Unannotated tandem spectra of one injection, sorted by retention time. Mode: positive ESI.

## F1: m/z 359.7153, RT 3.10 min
89.061=100,133.086=74,144.078=36,166.091=46,177.115=46,
188.103=59,232.130=13,233.069=15,340.715=15,351.203=55

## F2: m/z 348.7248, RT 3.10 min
89.061=83,133.087=67,144.077=23,155.102=19,166.094=42,
175.100=15,177.113=100,188.106=37,221.138=35,340.222=21

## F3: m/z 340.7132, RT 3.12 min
89.060=100,90.061=17,124.084=12,133.088=47,146.092=16,
155.101=26,177.112=27,221.137=18,339.122=19,339.180=10

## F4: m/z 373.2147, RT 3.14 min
87.045=11,89.061=100,133.087=66,144.074=10,166.090=30,
175.097=8,177.106=24,188.101=22,210.116=13,344.067=9

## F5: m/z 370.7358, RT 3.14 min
89.061=100,102.068=20,124.084=34,133.087=82,144.077=18,
155.098=13,177.117=45,188.102=11,221.141=19,369.184=29

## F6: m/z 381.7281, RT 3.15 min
89.061=100,133.086=43,144.078=29,166.093=48,177.114=36,
188.103=50,199.128=20,210.117=21,232.132=34,373.217=62

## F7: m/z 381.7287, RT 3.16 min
89.061=89,133.087=75,144.078=73,166.091=58,177.116=75,
188.104=60,221.135=23,232.127=30,362.227=27,373.215=100

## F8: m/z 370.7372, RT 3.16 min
80.055=24,87.046=17,89.061=100,124.081=35,133.087=89,
134.090=18,155.101=13,177.112=48,221.138=20,243.150=21

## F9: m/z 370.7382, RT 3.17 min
80.056=22,87.044=19,89.062=97,111.075=21,133.085=100,
144.077=23,155.100=44,177.111=37,221.137=18,349.004=17

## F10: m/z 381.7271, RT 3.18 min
89.062=100,133.089=71,145.021=30,166.092=45,177.111=41,
188.106=67,217.103=40,232.132=28,373.214=76,373.961=33

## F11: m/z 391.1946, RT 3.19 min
89.059=23,103.041=13,103.084=10,133.091=20,177.114=15,
223.002=11,235.091=13,257.113=11,362.687=11,391.198=100

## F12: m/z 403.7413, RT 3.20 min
89.060=100,133.087=87,144.080=27,166.091=41,177.114=45,
178.120=14,188.103=24,210.119=20,254.143=16,395.232=42

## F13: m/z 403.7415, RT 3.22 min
89.061=100,133.087=52,144.079=60,166.090=37,177.112=35,
188.108=39,210.117=33,232.130=19,265.162=20,395.227=79

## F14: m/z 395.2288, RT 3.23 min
89.061=100,133.087=64,144.077=37,166.090=27,177.114=58,
188.108=57,199.122=23,221.140=24,375.197=20,384.241=18

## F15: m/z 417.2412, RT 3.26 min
80.055=21,89.061=100,133.087=98,144.078=40,166.094=63,
177.113=67,188.103=50,199.127=26,221.142=22,232.131=21

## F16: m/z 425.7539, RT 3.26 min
89.061=94,133.086=100,144.079=94,166.091=34,177.113=67,
188.105=80,232.134=47,406.267=30,417.241=74,417.744=40

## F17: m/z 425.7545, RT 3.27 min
89.062=100,133.088=87,144.079=51,166.091=21,177.113=44,
188.106=55,199.126=28,221.139=24,232.129=20,417.242=31

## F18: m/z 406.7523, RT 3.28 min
89.061=93,102.070=13,124.081=27,133.087=100,146.094=9,
155.100=44,168.122=9,177.115=58,199.128=7,221.140=8

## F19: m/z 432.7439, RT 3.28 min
87.046=25,89.061=100,103.038=36,144.078=24,166.091=42,
188.102=26,195.092=22,239.119=36,363.161=21,424.231=53

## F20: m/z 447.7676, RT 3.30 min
89.060=100,133.087=97,166.093=70,177.117=55,188.104=33,
221.141=52,232.132=35,276.157=27,439.253=63,439.759=45

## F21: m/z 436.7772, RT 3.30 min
89.061=100,133.087=84,144.077=20,155.103=22,166.090=19,
177.113=58,188.105=39,199.125=24,221.141=33,435.221=40

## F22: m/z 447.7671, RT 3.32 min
89.061=100,133.086=85,144.078=81,166.090=44,177.116=74,
188.105=87,221.139=25,232.131=21,436.777=35,439.255=62

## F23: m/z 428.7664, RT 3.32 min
80.056=14,87.045=38,89.060=100,102.069=13,124.081=32,
133.087=98,155.101=36,177.114=66,199.127=27,221.141=23

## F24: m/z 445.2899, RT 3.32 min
89.061=100,133.086=69,144.078=46,166.093=62,177.115=68,
188.102=28,210.116=76,221.140=41,243.153=40,254.145=34

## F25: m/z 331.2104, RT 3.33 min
127.080=2,188.886=2,207.130=2,239.107=2,250.248=2,
299.025=2,317.044=2,329.147=2,329.193=17,331.209=100

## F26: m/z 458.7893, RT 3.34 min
89.061=72,133.087=100,155.102=13,166.093=18,177.115=45,
188.102=14,199.132=29,210.117=12,221.139=42,457.233=61

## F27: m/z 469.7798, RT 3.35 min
89.061=100,133.087=96,166.091=40,177.114=72,188.103=25,
210.114=39,232.131=34,254.148=28,461.265=86,461.768=31

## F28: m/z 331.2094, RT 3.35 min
125.103=5,172.010=3,218.110=4,246.962=3,250.250=3,
268.889=3,271.878=3,315.048=3,329.195=19,331.210=100

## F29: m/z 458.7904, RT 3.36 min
89.062=78,102.067=9,133.087=100,134.091=9,166.093=17,
177.112=59,188.106=15,221.140=13,243.155=12,457.238=13

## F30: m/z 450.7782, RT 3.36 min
89.061=91,102.069=16,107.071=11,124.081=30,133.087=100,
155.099=24,177.113=80,199.124=12,221.139=27,243.152=16

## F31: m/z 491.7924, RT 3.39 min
89.061=73,133.087=100,144.076=30,166.090=52,177.113=81,
188.105=51,199.126=33,254.146=34,483.283=68,483.776=30

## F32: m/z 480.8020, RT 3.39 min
89.061=100,133.088=76,144.079=21,166.092=22,177.113=61,
199.126=23,210.118=14,221.141=25,243.152=13,479.248=52

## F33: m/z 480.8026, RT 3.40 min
89.061=100,133.087=78,144.077=15,155.100=17,166.092=28,
177.113=41,210.117=20,221.140=34,243.154=21,479.251=26

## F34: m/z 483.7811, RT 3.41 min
89.060=72,133.087=100,144.077=23,155.098=16,166.090=32,
177.113=54,188.106=27,221.141=23,232.134=15,472.284=13

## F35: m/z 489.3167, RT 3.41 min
89.061=71,133.088=100,144.078=27,155.106=25,177.112=38,
188.106=57,210.116=28,483.279=98,483.792=26,484.282=27

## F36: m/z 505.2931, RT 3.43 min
89.060=100,133.087=83,134.090=11,144.079=16,166.093=17,
177.113=47,188.108=12,221.140=20,232.130=12,254.141=10

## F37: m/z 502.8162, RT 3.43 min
89.060=91,133.087=100,155.102=20,166.092=17,177.113=48,
188.104=16,199.128=13,221.140=19,265.171=20,501.260=31

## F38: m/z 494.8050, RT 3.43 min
89.061=79,90.063=8,102.067=10,124.082=13,131.072=9,
133.087=100,155.100=27,177.111=53,199.126=22,221.141=33

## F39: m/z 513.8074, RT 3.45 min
89.061=74,133.088=100,166.091=36,177.112=40,188.105=44,
232.132=50,254.149=32,505.297=63,505.797=47,513.808=54

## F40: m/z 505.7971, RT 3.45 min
89.062=78,133.086=100,134.092=16,144.079=28,155.100=20,
166.093=57,177.113=67,188.105=31,221.145=24,232.132=16

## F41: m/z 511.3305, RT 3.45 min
89.060=100,133.087=57,166.090=24,177.113=41,188.107=33,
221.140=56,265.171=21,276.161=21,502.815=43,505.289=56

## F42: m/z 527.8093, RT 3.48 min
89.061=100,133.088=98,144.078=25,166.092=44,177.115=61,
188.105=27,210.118=31,221.140=30,232.130=39,276.158=24

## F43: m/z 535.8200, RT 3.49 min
89.061=100,133.087=82,166.090=40,177.114=27,193.047=41,
237.079=30,519.238=21,527.308=44,527.810=37,535.821=55

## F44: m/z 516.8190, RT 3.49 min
80.056=13,87.046=24,89.062=100,111.074=14,131.072=15,
133.088=72,155.101=28,177.110=41,193.052=18,221.142=53

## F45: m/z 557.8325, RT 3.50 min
89.061=76,133.087=100,177.111=52,210.117=27,232.131=37,
276.159=28,547.343=36,549.321=69,549.829=57,557.829=82

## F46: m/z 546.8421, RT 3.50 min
89.061=100,133.087=76,144.078=24,177.113=46,188.103=23,
199.128=24,221.139=31,243.156=26,265.165=24,545.291=45

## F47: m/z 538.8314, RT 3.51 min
80.056=25,87.046=11,89.060=100,133.087=97,155.099=17,
177.115=66,199.127=25,221.141=28,243.155=14,265.165=11

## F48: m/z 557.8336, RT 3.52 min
89.060=96,133.087=88,177.112=56,221.138=39,232.131=34,
546.842=40,549.324=82,549.815=49,555.358=33,557.830=100

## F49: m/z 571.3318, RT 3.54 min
89.061=85,133.087=100,144.076=21,166.090=25,177.112=49,
210.119=20,221.140=26,232.132=20,254.147=17,567.806=16

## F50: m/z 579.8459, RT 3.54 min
89.060=68,133.087=66,144.077=20,177.114=35,193.049=50,
563.272=20,568.856=30,571.336=63,571.838=35,579.843=100

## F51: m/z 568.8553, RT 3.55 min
89.061=75,133.087=100,144.079=24,177.113=53,188.106=27,
210.119=16,221.141=26,243.152=27,254.147=13,567.299=40

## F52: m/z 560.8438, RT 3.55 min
87.046=10,89.061=72,124.082=13,133.087=100,155.101=21,
177.114=61,199.126=20,221.140=42,243.152=10,265.167=13

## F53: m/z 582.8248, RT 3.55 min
89.062=23,133.087=31,177.112=16,210.116=15,232.132=16,
254.146=19,571.337=26,579.849=43,580.348=24,582.823=100

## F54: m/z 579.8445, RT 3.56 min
89.061=41,133.088=79,177.113=41,193.050=24,221.139=24,
232.131=29,254.140=21,571.335=58,571.831=33,579.846=100

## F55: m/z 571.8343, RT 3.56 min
89.060=83,133.087=100,166.094=19,177.114=65,188.105=35,
199.129=27,210.119=18,221.139=28,232.128=25,568.851=21

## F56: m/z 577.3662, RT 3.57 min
89.061=73,103.038=35,133.087=100,166.093=24,177.114=18,
188.107=20,193.051=25,210.117=21,232.129=20,571.332=45

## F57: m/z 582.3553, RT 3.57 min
89.061=72,124.082=18,133.087=100,155.101=23,175.097=11,
177.113=70,199.126=40,221.139=31,243.154=26,571.330=16

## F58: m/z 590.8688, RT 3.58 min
87.045=13,89.061=100,133.087=86,166.093=13,177.114=27,
210.118=9,221.139=21,265.161=12,589.316=38,590.872=12

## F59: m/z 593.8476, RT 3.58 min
89.060=100,133.087=99,155.099=17,177.113=46,188.104=27,
210.120=17,221.142=42,232.129=30,243.152=20,254.147=22

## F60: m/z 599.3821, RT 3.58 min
89.062=91,133.085=84,177.115=59,188.101=28,221.139=67,
590.868=67,591.368=29,593.348=100,593.853=48,599.381=62

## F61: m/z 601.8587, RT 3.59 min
89.062=54,133.087=100,177.112=54,243.151=24,590.883=19,
593.348=61,593.845=27,599.233=21,599.874=32,601.858=81

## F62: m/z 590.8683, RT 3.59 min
89.061=100,133.087=74,144.080=17,166.092=27,177.112=78,
188.101=19,210.116=21,221.138=31,243.149=20,589.317=21

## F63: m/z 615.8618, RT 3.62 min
89.061=100,133.086=75,177.114=41,188.104=18,199.127=20,
221.141=19,243.156=46,254.144=16,276.157=17,612.327=15

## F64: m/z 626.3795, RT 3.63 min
89.060=28,133.087=43,177.113=20,199.125=15,221.142=14,
265.169=10,615.359=11,623.031=100,624.033=29,624.382=10

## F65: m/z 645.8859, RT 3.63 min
89.060=42,133.087=43,144.078=24,177.115=32,634.903=24,
637.376=31,637.871=20,643.413=28,643.909=16,645.889=100

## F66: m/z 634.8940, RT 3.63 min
89.061=92,133.087=100,177.115=37,188.106=17,199.129=20,
210.115=24,221.140=16,230.157=19,633.339=46,634.891=13

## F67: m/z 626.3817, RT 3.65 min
89.061=39,133.087=55,177.113=23,199.128=18,221.141=12,
243.155=10,265.167=9,541.008=11,623.032=100,624.033=31

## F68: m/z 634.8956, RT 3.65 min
87.045=23,89.060=100,133.088=92,177.114=100,221.140=33,
243.151=27,252.168=23,254.143=36,633.340=93,634.888=36

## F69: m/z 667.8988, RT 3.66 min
89.059=34,133.087=100,177.113=43,193.052=30,221.140=30,
237.073=35,659.382=29,665.413=39,665.924=40,667.895=98

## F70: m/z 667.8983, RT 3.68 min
89.062=54,133.085=77,144.076=22,177.112=40,221.139=23,
659.386=49,659.892=28,665.414=35,665.926=43,667.893=100

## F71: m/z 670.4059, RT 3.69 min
89.061=54,124.080=15,133.087=100,177.110=22,199.127=23,
221.137=41,243.153=15,667.900=58,668.408=51,668.906=30

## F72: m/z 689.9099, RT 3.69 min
89.061=37,133.088=59,144.077=19,221.140=16,678.948=17,
681.399=32,681.901=19,687.427=62,687.935=22,689.908=100

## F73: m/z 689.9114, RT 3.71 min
89.062=49,133.087=79,177.112=33,221.139=27,678.922=26,
679.434=19,682.397=22,687.433=39,687.929=20,689.914=100

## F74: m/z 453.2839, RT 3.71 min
89.061=100,102.069=33,117.091=17,124.083=36,133.085=87,
144.078=17,146.093=25,155.098=25,177.113=23,221.138=26

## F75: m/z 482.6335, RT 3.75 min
89.060=69,124.083=34,133.087=100,144.077=19,155.101=20,
166.091=34,177.115=65,188.107=16,221.141=14,254.148=14

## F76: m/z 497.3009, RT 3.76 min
89.060=100,102.070=22,124.080=17,133.087=83,144.078=17,
146.092=29,166.089=26,177.115=60,210.115=19,221.141=38

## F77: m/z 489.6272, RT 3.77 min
80.056=23,89.061=94,117.090=16,124.082=20,133.087=100,
146.093=27,155.100=31,177.113=47,199.125=14,221.138=26

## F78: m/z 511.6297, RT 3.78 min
89.061=100,124.080=35,133.085=88,137.067=19,166.091=31,
177.114=32,188.102=41,215.128=26,232.134=16,254.145=22

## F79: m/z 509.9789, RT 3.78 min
87.047=21,89.060=66,102.069=16,133.087=100,144.079=22,
166.092=54,177.116=69,210.121=29,232.131=27,263.825=16

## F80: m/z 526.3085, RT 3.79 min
89.061=53,133.087=100,144.079=43,166.088=55,177.112=53,
232.133=32,254.142=27,298.180=19,397.251=20,523.259=19

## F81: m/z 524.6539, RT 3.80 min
89.061=100,133.086=42,144.077=26,166.088=50,177.114=41,
188.104=39,232.132=43,233.787=31,254.143=25,518.985=25

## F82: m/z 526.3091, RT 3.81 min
87.045=15,89.060=57,102.068=26,124.082=21,133.087=100,
177.114=27,188.107=23,210.118=24,221.137=17,243.149=15

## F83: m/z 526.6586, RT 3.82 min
89.061=100,133.088=84,134.093=26,146.094=22,177.113=72,
188.105=22,210.119=20,213.791=18,221.145=30,243.151=24

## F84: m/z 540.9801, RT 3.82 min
89.059=100,117.091=35,133.082=41,177.112=38,188.100=55,
210.117=42,215.130=68,221.141=76,232.130=37,281.099=46

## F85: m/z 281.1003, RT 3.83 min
98.989=4,187.117=6,195.065=14,207.082=5,221.089=5,
227.186=5,240.906=5,251.018=7,262.894=4,281.100=100

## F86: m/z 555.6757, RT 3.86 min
89.061=100,102.064=27,133.087=98,144.078=46,164.104=24,
166.090=36,177.114=79,188.110=43,221.142=40,243.155=29

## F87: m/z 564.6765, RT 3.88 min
80.056=16,87.044=21,89.061=74,102.068=23,133.087=76,
146.094=16,155.101=46,177.113=100,199.125=25,221.138=32

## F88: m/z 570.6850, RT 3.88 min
89.060=76,102.068=26,133.087=100,177.112=86,178.116=27,
188.105=32,199.126=22,221.136=55,254.144=39,283.180=32

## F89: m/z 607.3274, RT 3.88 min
133.091=10,161.114=8,174.076=7,177.109=7,251.083=7,
296.202=7,356.888=7,584.185=7,604.993=8,607.332=100

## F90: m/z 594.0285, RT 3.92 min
87.044=15,89.061=61,124.079=26,133.087=100,155.100=27,
177.114=63,178.118=17,199.128=36,221.143=21,265.163=27

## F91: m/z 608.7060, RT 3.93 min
89.061=70,102.071=17,133.086=81,144.077=19,155.098=22,
164.107=16,177.114=100,178.116=23,181.104=16,221.138=50

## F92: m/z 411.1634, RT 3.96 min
107.087=6,157.103=7,199.131=8,208.956=6,221.990=11,
323.112=7,331.206=8,362.909=8,386.997=7,411.163=100

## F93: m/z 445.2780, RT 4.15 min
104.073=8,119.096=7,151.096=9,167.094=8,201.000=7,
256.027=7,321.106=6,421.042=7,421.073=8,445.281=100

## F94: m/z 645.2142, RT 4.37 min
112.086=56,129.075=90,221.150=87,277.096=65,367.171=83,
458.143=77,521.658=83,523.237=60,641.781=58,643.260=100

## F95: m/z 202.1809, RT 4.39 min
141.118=5,150.865=6,159.006=4,165.129=4,174.186=57,
175.001=4,175.189=4,177.968=6,184.171=33,202.183=100

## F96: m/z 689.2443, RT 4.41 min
200.075=10,243.171=14,337.149=12,362.185=10,459.786=16,
513.306=12,559.197=11,631.021=14,643.965=12,689.248=100

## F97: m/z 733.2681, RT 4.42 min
215.035=5,385.089=8,386.106=7,548.981=6,611.333=8,
649.170=7,675.348=6,697.122=6,729.324=5,733.272=100

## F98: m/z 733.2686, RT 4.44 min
133.086=6,193.057=5,209.149=7,215.036=12,271.065=6,
285.100=6,287.131=6,386.110=7,588.952=6,733.267=100

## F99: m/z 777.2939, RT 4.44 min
89.058=5,265.108=6,497.153=5,543.033=6,584.568=7,
589.932=8,603.035=5,604.258=7,775.349=8,777.292=100

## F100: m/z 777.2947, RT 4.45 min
143.111=5,342.975=5,352.152=4,385.099=4,471.077=5,
543.792=5,581.051=5,773.341=10,775.342=5,777.294=100

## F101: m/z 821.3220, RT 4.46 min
193.049=12,215.037=9,369.161=8,377.185=7,431.125=12,
447.105=7,573.889=8,648.317=9,818.376=12,821.320=100

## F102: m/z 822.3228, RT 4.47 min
120.080=7,168.946=9,193.050=10,222.125=8,283.089=11,
389.039=7,541.273=7,755.282=7,818.157=10,822.326=100

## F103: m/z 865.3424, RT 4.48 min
133.102=6,149.025=6,386.100=8,429.119=11,587.796=6,
591.209=7,672.186=5,862.431=12,863.394=8,865.341=100

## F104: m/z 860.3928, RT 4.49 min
133.087=24,193.052=27,253.162=14,341.060=13,385.092=100,
386.090=14,401.091=13,429.118=76,843.366=19,860.382=37

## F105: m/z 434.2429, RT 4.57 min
119.085=18,131.089=10,159.118=9,177.128=100,237.152=20,
238.145=9,248.039=11,297.167=14,415.223=10,418.151=8

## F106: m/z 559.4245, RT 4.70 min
115.074=31,117.091=100,175.131=72,176.137=30,438.209=31,
501.161=32,527.819=31,528.970=33,541.401=53,542.411=38

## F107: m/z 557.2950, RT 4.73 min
117.088=16,188.116=7,233.177=7,297.177=6,355.077=5,
445.116=5,541.401=8,542.418=7,555.239=11,557.291=100

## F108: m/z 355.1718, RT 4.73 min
81.052=22,107.052=15,119.083=15,131.085=19,133.105=24,
169.040=17,230.132=21,337.149=17,339.213=20,355.177=100

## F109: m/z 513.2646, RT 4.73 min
121.042=8,131.005=9,141.123=8,297.255=10,366.193=9,
410.790=10,418.170=10,469.185=8,492.670=9,513.265=100

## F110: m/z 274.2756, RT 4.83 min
88.076=19,106.086=6,113.097=6,126.973=11,173.042=6,
237.156=6,240.942=6,257.262=5,274.276=100

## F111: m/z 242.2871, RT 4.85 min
85.100=5,108.089=9,115.076=7,121.100=9,143.034=10,
181.000=7,187.146=9,242.286=100

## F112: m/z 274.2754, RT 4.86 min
102.096=5,125.053=5,126.021=5,127.115=7,154.003=6,
175.178=5,215.054=6,256.267=11,268.093=6,274.277=100

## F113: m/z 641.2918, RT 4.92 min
149.025=10,174.084=10,237.022=9,285.182=9,299.258=11,
343.134=100,344.137=18,361.142=17,393.214=21,638.442=10

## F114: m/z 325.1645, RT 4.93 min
121.101=4,197.023=5,205.126=6,237.111=4,241.992=4,
251.000=6,265.145=16,323.149=6,323.184=15,325.163=100

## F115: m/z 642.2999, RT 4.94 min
300.195=10,325.162=9,343.134=100,344.136=22,345.116=13,
361.147=13,460.088=10,601.286=10,639.294=15,640.574=10

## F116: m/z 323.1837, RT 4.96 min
81.072=9,139.110=6,179.138=10,183.137=6,215.066=7,
263.161=20,268.932=7,301.907=7,321.174=21,323.185=100

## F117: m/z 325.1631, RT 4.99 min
123.118=16,124.119=2,163.149=2,183.139=3,243.159=2,
263.159=2,265.140=14,266.147=2,323.183=16,325.164=100

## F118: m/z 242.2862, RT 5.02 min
81.069=9,87.076=10,111.084=11,123.118=100,124.121=7,
125.094=12,135.122=10,181.160=12,182.157=9,242.283=49

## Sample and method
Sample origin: Homo sapiens
Mass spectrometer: maXis impact HD
Study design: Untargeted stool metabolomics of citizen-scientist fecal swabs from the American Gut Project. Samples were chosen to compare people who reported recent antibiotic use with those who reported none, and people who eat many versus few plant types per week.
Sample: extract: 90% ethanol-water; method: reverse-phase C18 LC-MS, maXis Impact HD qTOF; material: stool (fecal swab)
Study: American Gut Phase 1 - Metabolomics
Accession: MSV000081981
